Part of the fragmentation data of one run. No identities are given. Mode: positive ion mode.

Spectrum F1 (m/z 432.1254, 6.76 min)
[(98.9840,0.63);(137.0455,1.00);(221.1100,0.13);(222.1135,0.07);(249.1142,0.05);(415.2690,0.26)]

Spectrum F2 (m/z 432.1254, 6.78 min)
[(137.0396,0.04);(208.8790,0.04);(210.8929,0.06);(238.0950,0.09);(249.0439,0.06);(296.2612,0.16);(318.9833,0.14);(319.9168,0.19);(320.8890,0.35);(321.8402,0.37);(322.8962,0.11);(369.1955,0.04);(372.0734,0.04);(387.1850,0.13);(414.2182,0.29);(415.2361,1.00)]

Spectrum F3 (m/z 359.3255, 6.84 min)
[(185.0638,0.50);(193.1663,0.05);(210.1051,0.58);(211.1266,0.33);(224.2448,0.06);(276.2284,0.05);(277.1966,0.07);(278.2463,0.21);(293.1130,0.29);(294.2002,0.42);(295.2579,0.07);(296.3074,0.54);(305.2511,0.05);(311.2289,0.13);(312.2198,0.09);(314.2628,0.13);(323.3222,0.05);(324.2979,0.12);(327.2732,0.06);(331.0172,0.09);(341.2188,0.54);(342.1854,1.00)]

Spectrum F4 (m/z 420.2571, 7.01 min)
[(215.0763,0.49);(276.1909,0.04);(343.1402,0.12);(357.2244,0.10);(375.1867,1.00);(388.1755,0.05);(402.2639,0.17);(403.2579,0.10);(420.2630,0.05)]

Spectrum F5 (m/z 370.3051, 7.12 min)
[(145.1055,0.04);(222.8476,0.05);(242.0875,0.08);(267.2036,0.05);(285.1304,0.06);(289.2346,0.04);(294.2602,0.08);(307.2177,0.35);(310.1152,0.05);(312.3199,0.27);(317.2826,0.05);(324.2432,0.06);(325.2180,0.70);(327.0128,0.05);(328.2220,0.09);(329.0693,0.07);(334.2120,1.00);(335.1158,0.06);(338.1986,0.16);(352.2048,0.51);(353.2455,0.16)]

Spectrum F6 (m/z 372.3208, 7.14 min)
[(129.0745,0.11);(130.0751,0.07);(147.0536,0.14);(221.0375,0.05);(240.8678,0.09);(242.2605,0.11);(259.2037,0.31);(260.1338,0.49);(269.1873,0.10);(295.1866,0.05);(299.3017,0.06);(309.0824,0.55);(314.3588,0.06);(327.0645,1.00);(330.1927,0.05);(334.1928,0.18);(336.0899,0.05);(337.0366,0.06);(354.1378,0.28);(355.2256,0.26);(356.0554,0.44)]

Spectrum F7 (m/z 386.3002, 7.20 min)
[(211.0988,0.06);(247.2246,0.10);(268.1378,0.05);(275.3103,0.27);(276.2415,0.99);(294.2159,0.30);(295.2990,0.08);(305.2321,0.07);(309.1591,0.13);(321.2295,0.05);(323.1999,0.52);(339.3025,0.12);(341.2319,1.00);(350.0373,0.06);(354.2740,0.07);(368.3095,0.56);(369.2003,0.11)]

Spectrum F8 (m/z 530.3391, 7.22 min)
[(221.0746,1.00);(222.0470,0.07);(294.2597,0.05);(359.2241,0.06);(440.4939,0.04);(456.4095,0.04);(467.1882,0.09);(485.3142,0.11);(498.3959,0.05);(512.3253,0.21);(513.2020,0.53);(519.2377,0.05)]

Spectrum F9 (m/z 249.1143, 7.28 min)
[(121.1089,0.10);(123.1205,0.12);(133.1077,0.10);(149.0688,0.14);(152.0592,0.21);(165.1727,0.09);(166.0721,0.10);(175.1196,0.11);(176.2230,0.33);(179.1343,0.13);(191.1644,0.10);(193.2078,0.17);(203.1245,0.09);(204.1403,0.15);(206.0761,0.14);(208.2322,0.15);(213.2594,0.12);(217.2109,0.15);(220.1019,0.92);(221.2696,0.35);(231.0713,1.00);(232.0694,0.28)]

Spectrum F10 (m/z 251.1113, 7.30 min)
[(96.0807,0.01);(98.9841,0.01);(154.0228,0.02);(184.1120,0.01);(208.0696,0.03);(210.0854,0.02);(221.0916,0.01);(222.0851,0.13);(223.0926,0.01);(241.9867,0.01);(251.1117,1.00)]

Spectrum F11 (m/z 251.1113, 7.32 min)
[(99.0057,0.10);(117.0740,0.23);(123.0271,0.14);(156.1083,0.04);(175.0385,1.00);(177.1969,0.09);(191.0534,0.14);(193.1707,0.06);(195.1526,0.06);(207.1173,0.05);(209.0971,0.11);(215.2383,0.15);(222.1244,0.12);(233.1951,0.90);(234.2411,0.10)]

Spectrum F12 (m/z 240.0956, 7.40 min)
[(209.0628,0.28);(221.0391,0.12);(222.0154,1.00);(223.0865,0.05)]

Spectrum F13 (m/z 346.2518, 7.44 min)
[(113.0506,0.61);(200.0172,0.69);(246.0283,0.09);(264.0508,0.13);(292.1924,0.10);(301.0887,1.00);(301.9926,0.04);(304.6940,0.04);(311.3000,0.08);(328.2374,0.25);(329.1788,0.17)]

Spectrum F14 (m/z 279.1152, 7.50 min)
[(116.0420,0.12);(125.0417,0.05);(148.1091,0.18);(149.0806,0.07);(163.1631,0.06);(165.1058,0.12);(166.0611,0.09);(179.1933,0.06);(187.0318,0.05);(191.1375,0.08);(205.1027,0.11);(208.1004,0.06);(209.2406,0.07);(219.1592,0.08);(220.7837,0.08);(222.1904,0.08);(237.1924,0.07);(243.2358,0.47);(244.2643,0.07);(251.1636,0.06);(261.0982,1.00);(262.2968,0.51)]

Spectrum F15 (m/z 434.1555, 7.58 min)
[(216.0837,0.07);(223.0460,0.07);(224.0073,0.08);(233.0515,0.04);(244.8670,0.07);(249.0734,0.18);(279.1665,0.08);(280.0594,0.40);(320.9600,0.35);(321.9657,0.44);(322.8723,0.23);(323.8722,0.09);(336.0752,0.11);(377.1031,0.27);(378.0815,1.00);(389.1200,0.09);(398.3041,0.07);(402.2067,0.36);(416.1573,0.23);(417.3791,0.08)]

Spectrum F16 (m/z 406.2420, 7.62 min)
[(187.1422,0.07);(276.2576,0.25);(321.1815,0.04);(323.1854,0.08);(343.2168,1.00);(361.2589,0.71);(388.1866,0.20);(389.2389,0.18)]

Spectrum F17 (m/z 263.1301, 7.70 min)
[(109.1182,0.05);(135.1003,0.08);(137.0364,0.05);(147.0632,0.06);(149.1216,0.07);(159.1323,0.05);(161.0430,0.06);(170.0887,0.07);(177.1901,0.05);(180.0459,0.30);(193.1284,0.05);(203.1332,0.09);(205.0401,0.05);(206.0262,0.28);(207.1328,0.09);(217.1837,0.12);(227.1710,0.22);(245.0947,1.00);(246.0848,0.83)]

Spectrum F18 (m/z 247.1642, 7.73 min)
[(130.0045,1.00);(149.0524,0.05);(177.1341,0.13);(229.0855,0.14)]

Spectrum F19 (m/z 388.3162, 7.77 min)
[(163.0675,0.15);(278.1939,0.56);(296.2162,0.87);(325.2216,0.18);(343.1176,1.00);(352.2299,0.06);(370.1801,0.18);(371.2469,0.17)]

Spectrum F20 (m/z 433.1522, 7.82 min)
[(215.0482,0.11);(222.9808,0.10);(244.9284,0.13);(279.0588,0.31);(320.9247,0.52);(322.8313,0.13);(335.1317,0.10);(377.0386,1.00);(415.2235,0.05);(433.1534,0.62)]

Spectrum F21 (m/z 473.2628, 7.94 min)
[(108.9942,0.22);(119.0853,0.53);(128.9529,0.29);(169.2003,0.23);(184.8884,0.82);(197.1732,0.20);(221.1104,0.38);(222.1128,0.40);(226.1404,0.18);(233.0846,0.66);(244.8538,0.21);(360.1502,0.44);(361.1524,1.00);(393.0737,0.18);(451.8637,0.19);(455.2481,0.31)]

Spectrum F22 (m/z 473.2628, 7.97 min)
[(271.1469,0.05);(319.1433,0.05);(361.2547,0.06);(363.2203,0.05);(387.3129,0.04);(410.2484,0.09);(413.1447,0.08);(415.1649,0.16);(417.2833,0.10);(427.2430,0.10);(431.0199,0.06);(437.1509,0.05);(438.2488,0.06);(440.3743,0.05);(454.3699,0.14);(455.2193,1.00);(456.0886,0.17)]

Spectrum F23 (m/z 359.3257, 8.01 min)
[(185.0400,0.09);(210.1043,0.07);(240.1634,0.55);(278.2289,0.09);(294.3026,0.04);(296.1591,0.35);(314.1993,1.00);(341.2386,0.23);(342.2847,0.09)]

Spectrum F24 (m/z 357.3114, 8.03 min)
[(114.9774,0.05);(172.1097,0.20);(196.1232,0.06);(212.1143,0.08);(214.1387,0.04);(245.1255,0.14);(294.2101,0.22);(312.1824,1.00);(325.0889,0.05);(339.2043,0.20);(340.2127,0.04)]

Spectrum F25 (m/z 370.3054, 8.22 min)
[(128.9533,0.08);(194.1145,0.05);(195.0352,0.07);(208.1301,0.12);(220.1306,0.10);(316.2255,0.05);(328.0805,0.15);(334.2346,1.00)]

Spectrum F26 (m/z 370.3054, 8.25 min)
[(284.9176,0.05);(294.3157,0.08);(307.1628,0.14);(312.1193,0.10);(317.2512,0.04);(325.2738,0.38);(328.1586,0.11);(334.2142,1.00);(335.2261,0.09);(338.3765,0.04);(352.1829,0.19);(353.3155,0.14);(370.3022,0.11)]

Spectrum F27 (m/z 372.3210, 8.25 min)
[(101.0596,0.12);(111.0436,0.23);(111.1356,0.06);(128.9532,0.20);(129.0538,0.11);(150.9747,0.05);(172.1211,0.05);(180.0874,0.05);(196.0402,0.07);(208.1314,0.08);(220.1304,0.09);(290.1299,0.07);(303.3216,0.07);(327.0766,0.07);(334.2344,1.00);(336.2496,0.14);(356.1763,0.08)]

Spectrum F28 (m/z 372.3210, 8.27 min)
[(129.0070,0.12);(147.0141,0.25);(169.0499,0.06);(241.1413,0.14);(242.1485,0.19);(259.2276,0.34);(260.1819,0.52);(273.1732,0.05);(286.8972,0.17);(289.1129,0.05);(291.2299,0.09);(295.1975,0.09);(309.1629,0.50);(312.0659,0.10);(314.1623,0.14);(327.1785,1.00);(334.1966,0.39);(336.2776,0.17);(340.1434,0.06);(354.2231,0.41);(355.1335,0.33);(356.1074,0.67)]

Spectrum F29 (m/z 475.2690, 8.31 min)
[(347.2590,0.06);(372.9330,0.08);(389.9629,0.12);(399.1279,0.08);(402.1554,0.08);(412.3469,0.09);(415.3581,0.04);(416.6626,0.20);(429.3056,0.07);(430.2388,0.10);(431.0654,0.11);(440.4221,0.07);(443.3736,0.11);(457.3149,1.00);(457.9522,0.28);(458.9488,0.10)]

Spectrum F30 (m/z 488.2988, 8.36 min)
[(192.0921,0.11);(195.0593,0.07);(201.0281,0.09);(299.0694,0.09);(328.9577,0.07);(364.8370,0.07);(383.4213,0.11);(402.9850,0.11);(415.1652,0.43);(425.2526,0.25);(427.4143,0.07);(428.3439,0.13);(430.2025,0.11);(434.2732,0.07);(438.6585,0.11);(443.2455,0.48);(445.2858,0.11);(452.2635,0.11);(453.2198,0.09);(467.1712,0.08);(470.1570,1.00);(471.2353,0.33)]

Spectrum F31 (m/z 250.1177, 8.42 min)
[(81.0860,0.38);(126.8972,0.06);(169.9837,1.00);(207.9896,0.24);(232.0844,0.09);(233.1688,0.08)]

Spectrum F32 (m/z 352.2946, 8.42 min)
[(109.1023,0.06);(121.0880,0.06);(128.9531,0.26);(169.9335,0.06);(205.0592,0.08);(226.0986,0.11);(234.0881,0.06);(268.7072,0.06);(270.2447,0.15);(282.1571,0.13);(290.2726,0.06);(312.8818,0.05);(312.8954,0.05);(316.1648,0.13);(334.1747,1.00);(334.2292,0.07);(335.8423,0.06)]

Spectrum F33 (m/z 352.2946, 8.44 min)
[(101.0496,0.04);(164.1342,0.04);(208.1689,0.04);(220.9873,0.04);(221.9949,0.07);(225.1563,0.06);(226.0503,0.05);(238.1850,0.12);(252.2116,0.06);(267.2918,0.04);(269.9700,0.07);(278.2538,0.07);(282.1368,0.06);(289.1915,0.08);(294.1404,0.09);(307.1033,0.17);(316.3058,0.07);(320.2907,0.07);(334.2187,1.00);(335.1225,0.15)]

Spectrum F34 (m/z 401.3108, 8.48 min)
[(191.1645,0.06);(195.0478,0.12);(205.9727,0.08);(229.2004,0.07);(233.1252,0.10);(236.1532,0.15);(261.1463,0.06);(267.9726,0.08);(273.2790,0.07);(301.1675,0.10);(313.0919,0.06);(316.2922,0.12);(338.2513,0.08);(341.0950,0.10);(343.0914,0.10);(345.2127,0.06);(355.2030,0.09);(356.2327,0.28);(365.3071,0.18);(369.3941,0.07);(383.3464,1.00);(384.1777,0.07)]

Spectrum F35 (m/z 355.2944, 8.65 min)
[(123.0914,0.06);(173.0322,0.06);(199.1802,0.12);(212.1913,0.22);(247.1962,0.08);(249.2612,0.04);(255.2638,0.35);(267.0538,0.20);(269.9290,0.05);(273.1891,0.06);(292.2873,0.20);(293.1802,0.04);(299.1723,0.18);(301.2167,0.08);(309.2959,0.16);(310.2082,1.00);(319.3369,0.07);(323.2827,0.12);(327.3170,0.09);(337.2586,0.29);(338.2775,0.04);(347.3018,0.05)]

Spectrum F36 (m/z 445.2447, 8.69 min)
[(211.1493,0.05);(223.1090,0.10);(233.2057,0.05);(255.1028,0.09);(288.3010,0.04);(289.0931,0.10);(304.2394,0.05);(306.1929,0.08);(315.1713,0.04);(344.2439,0.05);(359.7813,0.09);(362.0014,0.05);(369.2816,0.05);(382.3058,0.08);(386.8346,0.04);(389.2304,0.09);(400.2387,0.20);(401.0592,0.16);(413.3150,1.00);(427.3155,1.00);(428.1529,0.24);(429.1180,0.76)]

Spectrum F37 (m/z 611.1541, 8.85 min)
[(355.0359,0.13);(356.0588,0.22);(555.1039,1.00)]

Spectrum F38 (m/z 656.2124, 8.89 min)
[(177.1455,0.14);(193.1629,0.12);(206.9270,0.13);(355.2555,0.23);(371.3589,0.15);(383.1837,0.15);(471.3158,0.40);(505.4620,0.14);(511.2206,0.11);(538.3762,0.11);(557.5475,0.14);(563.0146,0.28);(571.0079,1.00);(580.0624,0.20);(593.0413,0.28);(596.0913,0.21);(611.3486,0.61);(624.3689,0.29);(630.3677,0.10);(638.3589,0.84);(639.1101,0.25);(646.8151,0.14)]

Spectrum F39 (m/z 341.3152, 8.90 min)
[(95.0855,0.05);(128.9532,0.26);(170.0959,0.05);(179.0615,0.07);(206.0727,0.35);(258.0440,1.00);(259.0481,0.07);(287.1302,0.08);(323.1074,0.12);(324.9870,0.06)]

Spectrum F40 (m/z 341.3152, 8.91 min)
[(84.0997,0.10);(170.0448,0.08);(206.0301,0.11);(207.1758,0.13);(209.0870,0.05);(212.1056,0.14);(231.2032,0.09);(239.1496,0.07);(241.2594,0.15);(256.1739,0.08);(258.0612,0.58);(259.0190,0.13);(285.2234,0.35);(287.0664,0.18);(288.1721,0.06);(295.1786,0.12);(296.1462,0.09);(297.2039,0.10);(305.3083,0.07);(323.2945,1.00);(324.1856,0.62);(325.0806,0.14)]

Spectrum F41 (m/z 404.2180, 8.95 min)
[(128.9534,0.07);(140.0255,0.09);(170.0961,0.08);(199.1803,0.06);(206.0724,0.22);(265.2263,0.06);(321.1717,1.00);(370.1913,0.10);(386.1429,0.10);(387.2183,0.47)]

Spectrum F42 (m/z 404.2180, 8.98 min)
[(139.9722,0.05);(199.2208,0.07);(201.0863,0.05);(206.0666,0.05);(306.8857,0.07);(318.8471,0.09);(321.1967,0.36);(341.1460,0.09);(385.6721,0.12);(386.4323,0.32);(387.2760,1.00);(404.2148,0.37)]

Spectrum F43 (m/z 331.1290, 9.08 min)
[(83.0719,0.06);(101.1231,0.04);(174.9641,0.62);(181.0187,0.05);(227.0461,0.08);(231.0651,0.41);(275.0277,1.00)]

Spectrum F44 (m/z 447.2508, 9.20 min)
[(99.1291,0.05);(141.1326,0.17);(289.0791,0.27);(307.1933,0.11);(349.2002,0.04);(391.0539,1.00);(391.9283,0.05);(403.1480,0.04);(413.3064,0.04);(429.2542,0.38);(430.3709,0.48);(431.1436,0.13)]

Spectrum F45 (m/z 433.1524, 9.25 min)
[(215.0974,0.07);(216.0490,0.13);(222.9635,0.08);(224.0334,0.06);(245.0128,0.16);(245.9016,0.05);(279.0605,0.14);(280.0887,0.32);(320.9936,0.27);(321.9705,0.30);(336.1079,0.07);(377.0764,0.43);(378.0398,1.00);(388.2076,0.06);(389.1770,0.27)]

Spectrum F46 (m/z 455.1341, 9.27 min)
[(221.0218,0.13);(248.7484,0.31);(253.2230,0.12);(274.0941,0.11);(280.7515,0.13);(295.1862,0.10);(297.2190,0.09);(342.7736,0.11);(368.2574,0.10);(370.1055,0.23);(375.1144,1.00);(391.3057,0.36);(397.2832,0.15);(399.1188,0.11);(409.3257,0.64);(410.2676,0.13);(411.0728,0.11);(412.9756,0.10);(417.2940,0.08);(436.3312,0.31);(437.3185,0.90);(438.5036,0.27)]

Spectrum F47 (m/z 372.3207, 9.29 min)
[(129.0430,0.10);(146.9471,0.13);(148.0278,0.07);(197.0463,0.04);(241.0837,0.06);(242.1587,0.13);(259.2744,0.40);(260.2157,0.49);(283.3015,0.05);(290.1550,0.08);(309.1119,0.44);(312.1196,0.08);(314.3113,0.12);(327.1215,0.80);(329.2423,0.07);(330.9274,0.06);(336.2525,0.20);(337.1286,0.05);(340.1537,0.07);(354.3085,0.34);(355.1427,0.28);(356.1354,1.00)]

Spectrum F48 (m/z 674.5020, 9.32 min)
[(112.0775,0.04);(115.0750,0.27);(117.0907,1.00);(128.9530,0.12);(175.1321,0.24);(213.8858,0.05);(231.8021,0.04);(289.7600,0.05);(328.9883,0.05);(433.3189,0.05);(462.4432,0.04)]

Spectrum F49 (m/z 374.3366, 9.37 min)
[(119.0847,0.06);(128.9530,0.18);(150.8949,0.04);(180.1151,0.04);(206.0724,0.08);(207.0756,0.08);(214.1591,0.08);(221.1112,0.04);(228.1761,0.08);(242.7426,0.04);(255.2313,0.25);(270.2370,0.04);(282.2781,0.09);(292.2055,0.07);(356.2002,0.07);(357.1800,0.09);(374.3415,1.00)]

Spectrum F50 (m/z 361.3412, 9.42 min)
[(97.1007,0.34);(128.9530,0.50);(130.0216,0.20);(133.9408,0.22);(202.8136,0.20);(206.0744,0.24);(232.0178,0.22);(245.2280,0.38);(263.2373,0.77);(278.1318,0.38);(280.2646,0.56);(298.2728,0.46);(299.2562,0.40);(329.2130,0.36);(343.2638,1.00);(344.1770,0.69);(359.2358,0.82)]

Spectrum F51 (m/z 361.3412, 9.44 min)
[(316.2181,1.00);(329.1895,0.05);(343.2029,0.19);(344.1450,0.06)]

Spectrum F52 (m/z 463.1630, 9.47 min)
[(147.1164,0.18);(165.0307,0.05);(177.0306,0.09);(239.0459,0.07);(275.0071,0.80);(351.0381,0.77);(407.1001,1.00);(463.1662,0.14)]

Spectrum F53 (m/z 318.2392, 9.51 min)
[(114.9217,0.04);(136.0665,0.04);(176.0706,0.06);(177.0275,0.06);(191.0835,0.04);(220.2763,0.06);(227.1921,0.06);(247.0957,0.05);(255.1519,0.18);(259.8979,0.04);(272.1212,0.06);(273.2936,0.11);(276.9612,0.05);(280.2805,0.04);(300.2649,1.00);(301.3374,0.27)]

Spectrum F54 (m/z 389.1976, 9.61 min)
[(175.0152,0.10);(176.0184,0.07);(177.0194,0.06);(232.0806,0.04);(233.0831,0.07);(276.0704,0.05);(277.0724,0.08);(332.1332,0.30);(333.1351,1.00);(389.1973,0.23)]

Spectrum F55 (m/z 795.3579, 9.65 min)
[(267.1941,0.08);(386.2337,0.08);(409.1363,1.00);(445.1393,0.09);(466.8052,0.15);(500.2986,0.08);(504.2309,0.09);(507.4177,0.11);(532.4147,0.16);(561.4736,0.11);(573.5563,0.14);(610.6404,0.11);(615.7152,0.07);(647.3082,0.13);(652.4960,0.11);(682.2528,0.11);(697.3862,0.44);(710.1913,0.17);(718.9163,0.15);(736.1725,0.12);(769.1901,0.28);(771.7317,0.18)]

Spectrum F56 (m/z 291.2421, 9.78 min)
[(151.1268,0.11);(170.1048,0.13);(204.1024,0.06);(206.0723,0.85);(208.0503,0.70);(217.1660,0.06);(221.1801,0.13);(235.1822,0.04);(273.1176,0.58);(274.1373,1.00)]

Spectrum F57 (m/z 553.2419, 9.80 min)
[(295.0396,0.12);(335.3537,0.12);(399.3109,0.10);(412.4327,0.10);(449.4727,0.15);(455.3084,0.12);(468.0467,0.32);(469.0162,0.50);(477.5809,0.14);(480.5208,0.13);(490.4239,0.19);(492.9611,0.22);(495.1715,1.00);(495.8804,0.31);(506.5380,0.18);(508.3040,0.42);(509.2670,0.11);(517.3206,0.18);(518.4239,0.17);(522.3052,0.16);(535.2301,0.68);(536.3160,0.63)]

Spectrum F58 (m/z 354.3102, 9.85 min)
[(103.0155,1.00);(175.0104,0.81);(309.2184,0.04);(336.1817,0.07);(337.1768,0.44)]

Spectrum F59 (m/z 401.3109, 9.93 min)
[(233.0786,0.15);(247.2451,0.06);(299.2544,0.07);(300.1681,0.20);(301.1477,0.22);(316.2829,0.09);(338.2368,0.11);(356.3205,0.12);(357.1103,0.05);(365.4410,0.12);(369.1679,0.04);(383.2728,1.00);(384.2245,0.06)]

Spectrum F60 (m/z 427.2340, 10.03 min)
[(128.9868,0.13);(269.1539,1.00);(287.1556,0.21);(409.2796,0.07)]

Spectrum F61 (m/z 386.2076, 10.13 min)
[(185.0970,0.13);(293.3289,0.07);(323.2350,0.04);(326.2950,0.06);(341.2044,1.00);(350.2012,0.04);(367.4319,0.09);(368.3595,0.20);(369.2392,0.64)]

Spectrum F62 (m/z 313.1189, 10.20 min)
[(95.1030,0.05);(111.1154,0.05);(129.0483,0.09);(149.0549,0.13);(175.0079,0.21);(183.1545,0.18);(201.0778,0.06);(204.8958,0.71);(227.1906,0.05);(231.1068,0.08);(239.1043,0.18);(241.2053,0.08);(253.2330,0.09);(256.9835,1.00);(267.1521,0.09);(268.1975,0.16);(271.3045,0.11);(277.2733,0.09);(281.2482,0.14);(284.2935,0.06);(295.1971,0.58);(296.1856,0.36)]

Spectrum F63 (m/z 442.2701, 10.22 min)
[(169.0192,0.12);(236.1870,0.18);(259.2015,0.13);(269.2892,0.16);(270.2255,0.24);(279.3271,0.16);(284.2164,0.20);(323.2217,0.55);(337.3026,0.36);(341.3120,0.13);(357.1195,0.89);(379.1710,0.42);(380.3203,0.12);(382.1911,0.38);(384.4078,0.13);(396.2736,0.12);(397.2650,0.76);(398.1125,0.18);(410.3738,0.13);(424.1783,0.57);(425.3459,1.00);(433.8869,0.23)]

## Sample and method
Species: Mus musculus
Mass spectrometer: LTQ Orbitrap Velos
Preparation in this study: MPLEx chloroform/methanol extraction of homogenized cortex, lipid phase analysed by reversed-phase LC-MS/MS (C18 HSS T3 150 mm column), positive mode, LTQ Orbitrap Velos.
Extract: MPLEx chloroform/methanol, lipid phase
Strain: C57BL/6J
Method: LC-MS/MS lipidomics, positive mode, C18 150 mm
Material: brain cortex
Time: 1 days
Treatment: wild-type West Nile virus
Title: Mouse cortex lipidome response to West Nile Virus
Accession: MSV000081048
